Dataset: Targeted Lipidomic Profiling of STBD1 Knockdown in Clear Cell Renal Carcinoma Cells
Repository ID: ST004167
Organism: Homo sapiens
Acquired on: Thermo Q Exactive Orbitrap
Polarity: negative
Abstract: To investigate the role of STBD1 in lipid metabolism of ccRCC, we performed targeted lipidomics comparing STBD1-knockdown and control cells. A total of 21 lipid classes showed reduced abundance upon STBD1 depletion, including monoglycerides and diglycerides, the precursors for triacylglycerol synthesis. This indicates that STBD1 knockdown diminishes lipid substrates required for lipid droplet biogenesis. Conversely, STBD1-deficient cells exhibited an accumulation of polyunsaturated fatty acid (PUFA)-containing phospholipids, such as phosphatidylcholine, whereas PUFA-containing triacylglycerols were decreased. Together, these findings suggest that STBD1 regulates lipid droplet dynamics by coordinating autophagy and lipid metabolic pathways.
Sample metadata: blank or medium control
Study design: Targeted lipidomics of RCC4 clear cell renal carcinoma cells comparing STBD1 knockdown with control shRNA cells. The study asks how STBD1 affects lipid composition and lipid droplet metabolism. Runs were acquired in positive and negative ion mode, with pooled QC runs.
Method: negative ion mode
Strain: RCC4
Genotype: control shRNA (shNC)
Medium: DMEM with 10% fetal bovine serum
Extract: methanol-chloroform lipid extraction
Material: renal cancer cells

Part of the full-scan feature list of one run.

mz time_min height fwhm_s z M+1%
257.140 13.43 1.2e4 51 - -
287.223 13.43 1.2e4 23 - -
488.885 13.43 1.2e4 36 - -
272.232 13.43 1.2e4 52 - -
691.538 13.43 1.1e4 26 - -
356.846 13.43 1.0e4 28 - -
248.987 13.46 3.6e4 52 - -
728.634 13.46 2.7e4 7 - -
738.663 13.46 2.4e4 10 - -
947.772 13.46 2.0e4 23 - -
768.673 13.46 1.8e4 7 - -
383.190 13.46 1.6e4 34 - -
333.136 13.46 1.1e4 10 - -
723.627 13.48 4.0e4 7 - -
820.614 13.48 3.6e4 7 - -
729.638 13.48 3.2e4 8 - -
643.851 13.48 1.7e4 49 - -
825.765 13.48 1.4e4 34 - -
345.192 13.48 9.6e3 47 - -
702.619 13.51 5.8e4 6 - -
712.649 13.51 5.3e4 6 1 42
852.646 13.51 1.4e4 11 - -
657.889 13.51 1.2e4 33 - -
386.863 13.51 1.2e4 49 - -
328.904 13.51 1.1e4 52 - -
585.831 13.51 9.9e3 39 - -
332.922 13.54 1.2e4 29 - -
248.966 13.54 1.1e4 25 - -
289.130 13.54 1.0e4 31 - -
794.598 13.56 7.6e4 6 1 64
860.674 13.56 6.6e4 6 - -
714.542 13.56 5.1e4 6 1 46
797.605 13.56 2.4e4 44 - -
1365.975 13.56 1.7e4 33 - -
834.800 13.56 1.4e4 47 - -
980.776 13.56 1.2e4 24 - -
682.827 13.56 1.1e4 33 - -
908.778 13.56 9.7e3 31 - -
715.454 13.56 9.6e3 8 - -
700.602 13.59 3.7e4 5 - -
710.632 13.59 2.9e4 7 - -
814.634 13.59 2.2e4 8 - -
798.809 13.59 1.4e4 49 - -
702.877 13.59 1.3e4 52 - -
851.789 13.59 1.3e4 51 - -
340.941 13.59 1.3e4 52 - -
644.852 13.59 1.2e4 29 - -
564.821 13.59 1.1e4 34 - -
1046.774 13.62 4.4e4 7 1 59
784.624 13.62 3.8e4 11 1 47
694.787 13.62 1.7e4 52 - -
663.847 13.62 1.6e4 49 - -
562.824 13.62 1.5e4 21 - -
299.223 13.65 1.4e4 52 - -
711.838 13.65 1.0e4 23 - -
377.273 13.67 1.1e4 41 - -
799.821 13.67 1.1e4 21 - -
840.790 13.70 2.1e4 51 - -
632.809 13.70 1.1e4 46 - -
590.826 13.70 1.1e4 33 - -
569.848 13.70 1.0e4 23 - -
805.581 13.70 9.9e3 11 - -
671.565 13.73 2.5e4 7 - -
716.842 13.73 1.9e4 54 - -
624.866 13.73 1.6e4 118 - -
808.836 13.73 1.5e4 21 - -
275.880 13.73 1.4e4 34 - -
900.670 13.73 1.2e4 15 - -
784.830 13.73 1.1e4 52 - -
712.840 13.73 1.1e4 16 - -
866.797 13.73 9.8e3 29 - -
703.547 13.75 3.8e4 7 - -
786.639 13.75 2.3e4 11 - -
217.865 13.75 1.9e4 41 - -
474.287 13.75 1.7e4 13 - -
531.884 13.75 1.2e4 20 - -
778.814 13.75 1.2e4 49 - -
241.108 13.75 1.2e4 51 - -
668.842 13.75 1.1e4 11 - -
380.863 13.75 9.9e3 29 - -
333.136 13.75 9.8e3 20 - -
327.860 13.75 9.7e3 21 - -
206.942 13.78 1.2e4 33 - -
307.852 13.78 1.2e4 51 - -
392.857 13.78 9.6e3 29 - -
373.224 13.81 1.6e4 49 - -
440.890 13.81 1.4e4 52 - -
653.819 13.81 1.2e4 13 - -
491.360 13.81 1.1e4 8 - -
698.623 13.84 3.0e4 5 - -
226.962 13.84 1.3e4 52 - -
286.862 13.86 1.3e4 52 - -
942.718 13.89 4.4e4 24 1 57
424.834 13.89 1.3e4 31 - -
682.637 13.92 7.9e4 7 1 47
672.608 13.92 7.5e4 7 1 45
699.627 13.92 4.0e4 8 - -
917.705 13.92 2.9e4 21 - -
772.660 13.92 2.9e4 6 - -
1007.789 13.92 1.2e4 8 - -
